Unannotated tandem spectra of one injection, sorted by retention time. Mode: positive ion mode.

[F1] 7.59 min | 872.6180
872.6292/100 868.7473/2 856.6060/11 855.5972/6 802.3267/2 542.2946/3 538.3433/2 529.3353/2 527.3383/2 484.3849/2
471.2994/2 454.5065/2 365.1252/2 342.1866/2 314.0735/2 311.2859/3 310.2829/17 309.2776/73 287.2023/2 267.1570/3
249.1090/2 239.1474/2 221.1416/3 211.1431/2 203.1344/2 197.0041/2 195.1139/2 191.0694/2 184.0746/4 177.1105/4
167.1056/3 147.1198/2 123.1128/2 109.0998/3 96.0887/2 95.0857/2

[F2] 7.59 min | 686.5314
686.5397/100 669.5095/12 667.7053/7 591.4333/9 590.4316/48 589.4267/40 573.3485/6 571.4125/18 527.3976/7 521.8466/6
491.3319/7 459.2650/10 440.3672/10 412.3661/11 385.2221/6 377.1862/7 369.3084/6 353.2243/7 347.2585/7 343.3498/7
341.7712/8 337.1137/6 295.6873/6 285.2581/6 265.1046/6 245.1087/7 229.1452/6 227.1210/6 212.2423/6 185.1038/6
176.1559/6 154.0949/6 142.0945/6 139.0749/6 133.0849/6 125.0604/6

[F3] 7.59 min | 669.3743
667.4721/44 662.4396/8 661.9594/15 659.4696/13 658.9684/15 650.4285/10 590.4342/24 589.4307/100 586.4845/12 547.3389/10
546.8273/7 504.4450/7 501.2796/7 486.3296/7 450.3749/9 432.2950/7 388.2827/7 385.2095/7 375.2310/8 366.1379/8
365.1357/13 364.2785/8 325.2072/7 317.7095/7 311.2295/7 309.2126/8 307.1951/7 283.2615/9 177.1105/14 175.0783/7
155.1431/8 149.1305/8 149.0601/10 133.0843/10 117.0941/7 111.0785/7

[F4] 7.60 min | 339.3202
337.1038/100 322.3197/4 321.3144/14 303.3057/13 257.2453/3 251.2341/2 237.2184/3 223.1995/3 219.2144/4 209.1879/4
205.1995/2 199.1695/3 195.1759/3 185.1537/4 181.1577/7 177.1663/4 171.1377/3 167.1404/4 163.0745/5 157.1264/3
153.1270/3 149.1314/6 139.9909/2 139.1445/3 139.1118/4 135.1161/4 129.0909/4 125.0943/3 123.1160/3 121.0997/4
114.1335/2 111.1171/3 111.0772/4 109.0990/3 97.0650/3 95.0896/3

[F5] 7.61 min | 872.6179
872.6303/100 870.5157/3 869.5506/2 869.4601/2 868.4774/2 857.6052/2 856.6078/5 855.6038/10 817.5020/2 811.6177/2
735.3926/3 728.7415/2 510.2356/2 437.3406/2 311.2856/4 310.2810/20 309.2783/74 294.2090/2 293.1543/2 283.0297/2
249.2253/2 231.1722/2 231.1450/2 227.1280/2 209.2005/2 189.1616/2 181.0286/2 179.1810/2 177.1121/3 163.0748/2
147.1151/2 133.0867/4 128.0652/2 121.1015/4 111.1172/2 109.1016/2

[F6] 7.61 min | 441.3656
441.3693/57 439.3596/11 425.3600/11 424.3674/48 423.3598/100 406.3498/34 405.3498/76 395.3642/13 394.2550/11 269.2281/11
263.1941/12 235.1654/23 231.2081/16 231.1715/16 219.2131/17 219.1733/12 217.1919/16 217.1593/29 213.1614/15 205.1925/10
201.1631/16 191.1768/11 189.1625/8 180.1843/10 179.1427/18 175.1442/11 174.1326/9 151.1501/9 149.1283/12 145.1003/18
133.1001/23 121.0998/15 109.1009/29 109.0638/8 107.0844/11 105.0713/13

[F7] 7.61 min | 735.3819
733.4569/23 732.4633/14 661.4886/17 656.4800/16 636.4700/14 635.4598/17 634.4563/58 633.4553/21 616.4506/50 615.4453/100
572.4138/14 571.4073/14 413.2970/22 395.2994/14 393.1835/15 391.2833/20 387.9187/14 379.3164/19 371.2482/16 365.1365/25
350.1694/14 347.2439/14 338.1058/15 337.1998/14 309.1254/21 297.2588/17 287.1407/19 266.1118/17 261.1438/14 237.2145/14
223.1301/14 201.0910/15 189.1644/15 185.1310/16 177.0093/14 107.0879/14

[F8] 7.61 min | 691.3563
691.3664/100 689.4544/10 649.4304/7 637.4363/7 612.4937/17 611.4795/13 592.4505/9 590.4351/11 572.4233/14 571.4130/24
530.6722/8 527.8593/9 485.2957/7 461.2797/8 421.2921/9 420.2236/7 413.2972/23 395.2865/11 363.2776/9 361.2280/7
355.2324/7 351.2268/8 346.2813/9 337.1051/24 309.1324/9 306.1717/9 302.7097/8 291.8540/9 287.1587/7 233.1412/7
195.0752/7 191.1053/8 190.1638/7 145.0964/12 133.0839/8 105.0669/8

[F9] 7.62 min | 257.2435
257.2469/100 219.2078/4 215.1990/5 206.1806/3 205.1816/4 201.1808/4 195.1758/4 191.1795/9 187.1666/5 177.1477/3
173.1537/8 163.1457/10 163.0750/5 160.1418/3 159.1370/7 153.1288/4 149.1309/10 145.1194/7 139.1127/6 135.1180/5
132.0638/4 131.1068/8 129.0877/3 125.0951/11 123.1151/5 121.1024/9 117.0905/14 115.0750/6 111.1139/5 109.0658/3
107.0851/5 103.0742/26 101.0614/5 97.1002/6 97.0644/4 89.0644/3

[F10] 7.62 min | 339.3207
337.1030/100 331.2143/4 321.3090/9 314.2113/3 304.3078/4 303.3055/10 297.3067/2 275.2552/4 265.2478/3 258.2480/6
257.2473/11 241.2127/2 240.2410/3 239.2368/7 223.2022/4 221.2227/3 219.2164/2 211.1894/2 209.1877/3 197.1884/3
195.1727/5 185.1560/3 181.1557/3 177.1621/3 167.1471/5 163.1479/3 163.0746/4 157.1190/3 145.1012/2 141.1255/3
139.1101/2 135.1162/3 125.1049/2 121.1041/4 109.1018/3 105.0016/2

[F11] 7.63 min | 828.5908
828.6024/100 826.5358/2 826.4543/2 825.9664/6 825.5761/2 825.5186/2 825.4459/2 813.5688/2 812.5828/5 811.5770/9
701.4421/2 495.3373/2 485.3657/2 469.3206/2 461.2838/2 361.2391/2 353.2997/4 346.1296/2 335.2931/2 311.2814/3
310.2803/18 309.2783/59 298.7379/2 279.2162/4 245.8907/2 231.1917/4 228.1262/2 212.9120/2 173.1522/6 162.1064/2
137.1311/3 133.0879/3 119.0839/2 115.1105/3 109.0998/3 99.0461/3

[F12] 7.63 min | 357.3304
355.2801/7 339.3172/5 332.2189/5 322.3146/6 321.3154/23 304.3072/4 303.3046/13 295.1954/4 283.2605/5 265.2530/4
248.2407/4 247.2422/9 223.2049/6 219.2081/8 213.1833/7 209.1920/5 195.1718/7 191.1786/4 185.1516/7 181.1575/7
177.1650/7 167.1402/10 164.0805/5 163.1454/7 163.0750/100 153.1254/6 149.1319/7 143.1066/7 139.1109/10 135.1154/6
121.0981/7 111.1185/5 111.0780/7 109.0995/8 105.0326/39 97.0992/8

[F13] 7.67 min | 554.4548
554.4608/94 539.4470/10 538.4374/34 537.4348/100 516.4925/6 503.3592/6 471.3650/7 449.3842/6 436.2697/7 413.3480/6
383.2184/7 343.3185/15 328.2030/11 327.2024/23 313.2146/6 313.1864/7 309.2827/6 300.3070/6 299.2922/18 283.1869/8
255.2657/10 241.1440/6 239.1562/11 225.0408/6 222.1409/9 221.1369/12 211.1326/10 177.1130/14 175.1257/6 163.1129/6
155.1804/8 147.9482/6 133.0864/19 119.0836/6 109.0638/5 96.0829/6

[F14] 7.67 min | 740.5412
740.5508/100 729.9066/2 725.5175/5 724.5280/7 723.5262/19 679.4835/2 635.4568/2 495.3595/3 463.2631/2 441.2202/4
423.2204/2 410.2656/2 387.2572/2 366.1314/3 353.2096/3 337.1044/4 312.2876/3 311.2852/9 310.2804/21 309.2773/69
309.1953/3 243.1580/2 227.1256/3 225.1243/2 200.1167/2 197.0992/3 165.0918/2 149.1331/2 133.0853/4 123.1182/2
119.0818/3 111.0773/2 107.0869/2 105.0719/4 99.0461/2 95.0140/2

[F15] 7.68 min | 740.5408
740.5509/97 737.5811/6 737.5287/6 727.5601/6 724.5295/9 723.5231/19 599.2906/5 526.2346/5 475.3094/6 470.2602/6
452.2591/6 441.3591/8 435.2851/7 407.3112/6 397.1358/6 383.2380/7 379.2009/5 349.2289/5 310.2812/19 309.2775/100
296.1835/6 283.1545/5 221.1413/7 213.1529/6 203.1771/5 197.1215/7 177.1116/6 173.1555/6 173.0927/6 134.1051/5
133.0858/12 121.0665/5 115.1127/6 110.1399/8 108.0881/12 107.0468/5

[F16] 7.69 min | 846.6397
846.6500/100 845.0648/7 844.0816/11 843.5778/9 828.4643/7 812.5132/7 807.9973/8 604.2996/7 577.3786/7 535.3347/7
534.3427/7 510.3317/7 509.3485/10 493.3219/9 437.3366/7 402.2393/7 397.2309/8 375.2854/7 371.2982/7 365.1387/11
291.2096/11 291.1616/8 285.1040/7 281.0698/9 231.1963/14 173.1547/11 172.0976/7 171.1157/7 167.1058/7 163.0698/8
162.1394/8 161.1005/9 147.0813/7 128.1026/7 123.0808/7 112.0868/7

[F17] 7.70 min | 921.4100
919.4694/13 918.4738/16 917.4730/29 799.3814/23 789.9954/61 678.9727/14 677.9744/100 657.9684/23 655.9661/14 578.3032/14
565.9614/30 563.9661/14 546.2394/19 545.9607/15 545.2354/30 453.9524/27 451.9488/20 411.9364/29 399.1748/16 378.1978/20
377.1952/31 342.9284/14 339.9419/14 321.9283/28 319.9331/14 299.9253/17 250.9114/26 248.9135/12 247.9302/13 229.9207/16
178.0910/24 177.0894/79 129.0574/12 123.0427/13 111.0422/12 105.0331/18

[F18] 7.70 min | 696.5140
696.5211/93 693.4489/5 686.9121/5 683.5241/9 681.5040/7 680.5046/12 679.4996/9 661.4503/7 441.3571/5 381.1111/8
369.2419/5 337.1067/10 310.2819/45 309.2772/100 298.3706/5 272.2343/5 253.1613/5 245.1401/5 241.1472/5 237.1626/5
221.1419/9 213.1675/5 211.1346/5 210.9960/6 189.1098/5 183.0997/7 165.1634/5 133.0843/8 125.0951/5 121.1015/14
113.0910/6 109.1033/9 107.0859/9 95.0858/10 95.0490/6 93.0688/5

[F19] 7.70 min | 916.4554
916.4659/68 913.5391/12 912.5691/8 899.4498/10 808.0127/12 799.3859/8 789.9909/57 677.9756/44 600.4351/9 599.3074/9
579.3249/10 578.3044/11 577.3047/15 565.9568/18 545.9597/9 545.2421/16 543.9537/9 469.3467/8 451.9581/9 405.2795/8
377.1919/30 360.9301/8 321.9268/20 319.9372/12 256.1624/10 247.9330/15 229.9164/11 201.1110/12 189.9501/8 183.1031/9
178.0943/11 177.0888/100 123.0428/20 113.0533/9 111.0443/11 105.0330/38

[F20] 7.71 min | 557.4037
555.4043/28 554.4742/28 554.3528/30 551.8873/36 549.8634/21 549.4042/67 548.8979/100 536.3944/23 526.8809/36 502.4115/21
499.2614/22 482.4490/21 423.1347/21 421.2486/35 408.3150/23 399.3167/25 397.2548/33 373.0973/33 372.0999/53 371.0963/23
357.3341/33 356.0608/31 355.0722/31 341.7790/23 339.2878/39 313.2957/21 313.2661/30 285.0047/21 252.9428/21 227.1599/32
227.0226/21 203.1601/22 178.0929/21 133.0852/46 109.0971/21 92.0435/26

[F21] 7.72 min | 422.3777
407.3597/5 406.3591/25 405.3557/100 403.3137/2 343.3171/3 339.2885/5 318.3055/2 317.3025/2 312.2057/2 277.2134/2
275.2780/4 275.1286/2 273.2544/2 271.2379/2 261.2468/2 256.2642/2 251.0447/2 221.1478/2 211.2413/2 205.1999/2
197.1271/2 196.1266/5 195.1222/44 177.1120/7 163.1104/2 161.1331/2 157.0983/2 156.0013/2 155.1762/3 146.1065/2
145.1059/2 133.0854/21 124.0466/2 111.1135/2 107.0717/2 95.0858/2

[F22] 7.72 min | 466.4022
466.4067/9 464.8393/4 463.2932/4 451.3882/6 450.3875/37 449.3822/100 424.3420/4 411.3244/9 396.3082/4 383.3042/4
361.3338/4 343.3253/4 313.2769/5 299.2950/5 293.1666/4 285.2249/4 263.2752/4 256.2737/5 255.2698/12 239.1477/35
231.1330/4 221.1389/7 217.1957/7 195.1234/4 193.1253/4 193.0313/4 177.1113/14 161.1334/4 155.0740/4 133.0847/16
127.0741/4 124.0466/4 112.0826/4 107.9641/4 97.1009/5 91.0544/4

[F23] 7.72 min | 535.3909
535.3979/100 533.3640/4 533.3072/4 530.3589/4 529.8660/7 529.3629/13 528.3930/5 527.8926/5 527.3870/18 526.8862/36
514.8448/4 493.3263/4 458.3127/4 421.1617/4 415.2646/4 414.7646/5 373.2182/4 361.1513/4 337.0977/4 326.2718/5
322.2371/4 313.3097/5 313.2684/8 276.1452/4 226.1577/4 221.1420/4 195.1225/4 181.0020/5 177.1113/6 133.0863/12
124.0798/4 102.0638/7

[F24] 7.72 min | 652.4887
650.4343/8 649.4487/8 638.4308/8 637.4261/16 636.4708/13 636.4218/7 635.4725/45 621.4620/10 619.4550/8 601.4317/8
467.3436/12 449.3330/10 417.3676/7 415.2336/16 397.2179/11 365.1357/8 357.7626/8 351.2307/7 345.2131/7 339.1101/15
338.1068/18 337.1028/100 310.2803/36 309.3445/7 309.2772/89 307.2617/7 297.2486/7 273.2620/7 259.2006/7 232.1315/8
227.1260/12 177.1126/11 155.0839/8 135.0738/8 107.0838/7 91.0582/11

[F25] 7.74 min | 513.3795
513.3848/100 511.3465/11 510.3939/9 508.3531/9 507.8538/12 507.3486/38 505.8770/32 505.3704/31 504.8709/70 499.3620/10
496.3673/11 495.3648/27 481.3480/19 409.3118/9 392.7547/14 348.7200/8 341.7751/8 340.2907/10 339.2893/21 325.2788/10
322.1977/12 319.2266/12 313.2685/13 295.1989/12 245.1406/19 243.1189/11 231.1202/13 223.1310/11 221.1432/10 215.1837/10
177.1086/19 135.1108/8 133.0862/22 127.0718/9 124.0820/9 123.0804/10

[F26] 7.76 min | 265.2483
265.2508/100 263.2040/4 263.1169/4 259.1204/4 248.2416/8 247.2414/35 240.8723/5 223.1330/4 219.1005/4 205.1940/4
177.1635/4 165.1607/4 163.1465/4 155.1417/4 149.1309/8 148.0860/5 141.1269/4 139.1476/4 137.1294/5 135.1125/18
133.1008/5 127.1165/4 126.0987/5 125.1272/4 123.1175/5 121.0989/6 113.0962/4 111.1151/9 111.0835/6 109.1177/5
107.0849/9 105.0709/5 98.1104/4 97.1012/5 97.0661/5 93.0706/6

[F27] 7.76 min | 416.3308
414.4281/61 414.3144/8 413.3778/7 401.3206/8 400.3179/23 399.3094/46 397.4268/7 396.4162/19 383.3277/11 382.2995/15
381.2970/42 378.4062/9 365.3234/12 352.3886/7 321.2739/6 277.2529/6 240.2392/10 239.2352/61 221.2275/6 187.1435/5
166.0869/6 160.8507/7 159.1231/6 157.1181/5 155.9987/5 144.0737/7 143.1393/6 143.0691/100 140.0802/7 137.1334/6
126.0652/10 125.0588/70 116.0787/5 107.0919/6 97.0643/22 96.0911/6

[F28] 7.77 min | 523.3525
523.3588/100 521.3442/6 521.2152/5 520.3696/1 505.3939/2 504.3909/2 503.4047/3 491.3981/1 490.3512/1 485.3674/2
485.3227/1 484.3588/2 484.2800/1 480.9213/2 428.7763/2 425.3416/2 425.2677/1 403.1168/2 337.1011/2 313.2708/2
310.2809/4 309.2794/6 283.1663/1 247.1485/2 246.1468/2 245.1399/1 221.1358/1 211.0882/2 193.1445/1 183.1022/2
177.0913/1 174.1378/1 150.1374/1 150.1009/1 109.1073/1 95.0489/1

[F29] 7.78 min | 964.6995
964.7093/100 962.5836/10 961.6005/8 947.6865/18 885.6411/7 846.9637/7 607.4948/7 603.2781/9 551.3584/8 537.3660/9
523.3624/8 494.2581/7 465.3149/8 463.2526/7 453.2868/7 452.3095/7 439.3308/10 381.2204/8 369.2359/9 295.2226/7
294.2192/7 293.2050/7 289.0923/7 280.1205/7 275.2339/7 228.1051/7 211.1547/7 205.0516/7 203.0041/8 177.1071/7
165.0457/7 161.1257/7 145.0988/8 135.1200/7 129.0877/7 127.1121/8

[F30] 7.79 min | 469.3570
467.3323/13 464.3230/12 463.8233/21 463.3272/56 462.3506/11 461.8456/10 461.3493/46 460.8475/100 452.3286/6 451.3406/8
416.8217/11 411.3281/7 351.1999/16 348.7206/11 340.2132/20 333.1844/14 329.1872/8 321.2635/8 305.1569/6 282.6888/6
254.1442/11 243.1474/11 232.1406/10 221.1407/6 211.1404/7 201.1616/9 188.1514/6 177.1059/8 159.1147/6 137.1298/9
133.0854/14 131.0856/8 123.1128/6 109.1012/8 102.0665/6 95.0834/9

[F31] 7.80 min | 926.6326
924.6126/10 924.0167/41 923.0098/100 922.6929/23 922.4248/9 922.0082/93 921.6820/10 789.9894/18 678.9661/12 677.9802/17
676.9768/9 566.9605/17 565.9634/21 545.9439/10 479.3404/13 457.9468/9 454.9311/11 436.9626/10 321.9289/15 304.2616/8
293.1326/8 256.9687/10 250.9136/13 248.9117/13 245.9439/11 245.1370/9 229.9209/8 218.0749/8 215.1517/8 201.0517/8
189.0879/14 175.0916/8 174.0042/8 147.1176/8 141.0728/11 107.9827/10

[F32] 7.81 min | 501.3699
499.3920/9 499.3434/12 485.3667/7 484.3669/27 483.3659/65 482.3556/19 481.3940/7 481.3508/23 480.4103/8 468.4124/7
468.3799/6 467.3708/16 315.2738/9 314.2740/36 313.2733/92 251.2413/6 247.1402/13 246.1398/22 245.1371/74 243.1234/10
228.1333/15 227.1273/100 217.1550/9 207.1353/6 195.1188/10 191.1081/6 190.1666/6 189.1636/9 189.1105/12 175.1126/6
169.0828/9 125.0965/28 107.0844/12 103.0530/6 97.1002/9 95.0800/6

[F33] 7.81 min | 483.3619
483.3689/100 481.3507/18 475.7776/5 474.2134/4 468.3824/9 467.3656/11 460.2812/5 452.8216/4 449.3127/4 421.3371/5
361.2457/3 339.2878/5 289.2277/3 282.1608/5 261.1857/4 261.0700/4 251.2217/4 239.1475/4 233.2293/4 227.1286/8
225.1184/4 218.1512/5 217.1464/3 208.1064/5 207.1010/4 205.0119/4 195.1194/4 177.1073/4 171.0949/3 156.0857/5
151.1013/4 141.1141/9 125.0939/7 119.0840/5 111.1143/3 109.0959/4

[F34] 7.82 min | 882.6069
880.6741/54 879.6625/45 878.6650/100 862.6567/37 639.3793/23 570.1972/24 567.3144/24 547.3487/26 544.3944/30 524.3708/30
523.3652/30 503.4056/24 477.9397/27 451.3210/23 448.2050/23 442.3526/23 421.2336/26 382.2462/24 366.2471/23 295.0598/24
293.2142/24 293.1700/23 291.0802/23 265.0556/24 248.0811/28 224.1172/29 202.0621/22 179.1052/22 161.1283/23 155.0715/26
143.0894/24 141.1176/26 141.0751/23 131.0901/23 125.1006/26 87.0694/26

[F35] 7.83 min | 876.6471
873.6208/63 873.5580/100 872.5981/54 860.6365/83 859.6375/85 811.8500/59 619.3709/59 569.2195/51 557.3008/56 533.3641/51
523.3503/88 522.3467/80 514.4478/59 450.3457/51 424.8416/51 415.2378/51 378.3070/68 366.1481/51 365.1976/63 351.2082/59
309.2198/54 307.1904/63 291.1954/80 228.1743/49 228.0632/56 211.1172/66 199.0990/68 195.1280/66 173.1476/51 168.0915/54
165.0330/71 163.0367/61 134.0982/56 133.0836/54 131.0692/59 98.0632/54

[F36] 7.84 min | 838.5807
836.6383/13 836.0541/11 835.6464/31 835.5120/10 834.6456/81 818.6341/14 817.6201/10 669.2993/13 644.9543/10 539.2759/10
525.3655/15 524.3677/35 523.3610/100 521.3386/25 509.3995/12 412.3560/10 395.3745/12 365.1355/14 337.1003/24 319.2034/9
298.1095/11 273.1863/12 269.7174/10 255.1641/9 214.1700/11 214.1496/13 213.1645/10 199.1336/10 177.1072/14 173.1528/16
159.1182/11 133.0875/9 123.1182/10 121.1058/9 117.0899/11 98.9868/10

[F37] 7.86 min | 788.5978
788.6096/100 785.5472/1 774.5958/1 773.5916/1 772.5834/4 771.5829/10 691.4837/1 595.4769/1 547.3390/1 475.3356/1
463.2712/1 397.2442/1 366.1376/1 365.1344/1 357.3349/2 354.2217/1 353.2141/1 313.3073/1 309.1900/1 283.1730/1
265.1620/1 225.2544/1 221.1390/3 184.0703/1 177.1127/2 133.0860/2 131.0676/1 117.0893/1

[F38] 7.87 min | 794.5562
792.5397/18 792.4963/19 791.6195/35 791.5499/20 790.6119/100 773.5764/16 732.5413/17 663.4539/14 615.4991/14 605.3411/14
507.3567/15 501.3292/14 481.3883/14 478.3919/14 469.2950/16 464.3251/15 463.2547/16 449.3175/26 440.2603/16 383.3069/17
381.2362/14 367.1875/13 365.1329/28 354.1505/15 296.1596/14 277.1406/15 259.2070/15 229.1484/13 219.1007/13 203.1403/20
191.0971/14 185.1473/17 167.1109/13 145.0994/13 131.0855/15 123.1205/15

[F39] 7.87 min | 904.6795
904.6916/100 902.6010/3 901.6203/5 901.5610/6 888.6814/4 887.6617/3 713.4995/3 630.3154/3 573.4206/3 573.3635/3
523.3834/6 495.3509/4 485.2483/4 465.3477/5 464.2651/3 463.2661/5 449.3312/5 439.2430/3 378.1950/3 377.3024/3
361.3289/3 361.0871/3 318.1885/3 315.2553/3 313.2745/3 311.3000/3 295.1614/3 295.0418/3 280.2372/3 232.2012/5
231.1933/5 173.1514/11 163.1104/3 134.0844/3 117.0856/3 115.1132/5

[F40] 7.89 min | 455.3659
455.3723/100 453.3378/4 441.3413/4 437.3432/9 435.3154/4 423.2532/4 411.1803/4 362.3330/7 361.3305/34 337.3569/4
291.2105/4 254.1964/4 243.1736/4 239.2335/11 233.1777/4 227.1784/4 219.1389/4 217.0748/4 211.2473/4 201.1503/4
173.1529/9 155.1037/3 154.0901/6 151.0975/7 144.1115/4 143.1080/5 141.1223/4 134.1074/4 133.0811/8 131.0855/4
131.0650/4 125.0961/14 120.0558/4 117.0887/4 109.1012/3 105.0751/5

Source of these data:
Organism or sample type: Homo sapiens
Acquired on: maXis
Preparation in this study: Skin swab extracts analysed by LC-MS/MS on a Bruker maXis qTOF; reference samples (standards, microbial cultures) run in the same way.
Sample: material: skin swab
Dataset: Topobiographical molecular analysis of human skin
